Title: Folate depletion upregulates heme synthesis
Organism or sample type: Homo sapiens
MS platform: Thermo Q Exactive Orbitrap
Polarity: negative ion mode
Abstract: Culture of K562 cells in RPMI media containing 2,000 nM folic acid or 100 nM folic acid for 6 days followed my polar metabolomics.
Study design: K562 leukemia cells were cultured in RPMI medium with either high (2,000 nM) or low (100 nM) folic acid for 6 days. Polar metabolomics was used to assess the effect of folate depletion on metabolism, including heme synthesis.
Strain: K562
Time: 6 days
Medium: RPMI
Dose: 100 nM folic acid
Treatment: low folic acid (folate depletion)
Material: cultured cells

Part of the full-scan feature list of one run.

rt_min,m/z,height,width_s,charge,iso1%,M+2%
12.48,269.015,9.8e4,16,-,-,-
12.56,142.998,1.7e5,20,-,-,-
12.56,115.999,8.9e4,18,-,-,-
12.56,169.014,7.5e4,20,-,-,-
12.59,422.087,2.1e5,11,1,16,-
12.59,315.025,9.7e4,19,-,-,-
12.59,157.008,8.6e4,13,-,-,-
12.63,136.040,9.7e4,20,-,-,-
12.70,216.999,1.1e5,18,-,-,-
12.74,185.045,2.1e5,15,-,-,-
12.74,338.049,1.0e5,12,-,-,-
12.74,273.025,9.4e4,15,-,-,-
12.78,304.061,2.0e5,13,-,-,-
12.78,410.914,1.4e5,29,-,-,-
12.78,318.047,1.0e5,19,-,-,-
12.78,239.003,9.9e4,70,-,-,-
12.81,337.041,2.0e5,15,-,-,-
12.81,386.036,2.0e5,24,1,15,-
12.81,410.927,1.3e5,28,-,-,-
12.81,214.987,1.2e5,13,-,-,-
12.81,131.083,8.1e4,18,-,-,-
12.85,303.036,1.8e5,12,-,-,-
12.85,291.036,1.2e5,14,1,15,-
12.85,370.021,8.4e4,12,-,-,-
12.85,288.036,8.2e4,25,-,-,-
12.89,290.052,3.0e5,22,1,11,-
12.90,403.052,5.1e5,16,1,20,-
12.90,340.031,1.3e5,14,1,18,-
12.92,201.004,2.0e5,22,-,-,-
12.92,258.025,9.3e4,12,-,-,-
12.94,601.010,1.0e5,12,1,15,-
12.96,133.014,3.9e5,11,1,5,-
12.96,271.472,2.7e5,16,2,20,-
12.96,115.004,8.4e4,18,-,-,-
12.96,371.026,7.5e4,18,1,18,-
12.98,580.031,1.4e5,13,-,-,-
12.99,543.951,7.2e5,15,1,29,16
12.99,350.036,4.5e5,12,1,13,4
12.99,204.015,2.4e5,18,1,13,-
12.99,320.026,1.3e5,15,1,12,-
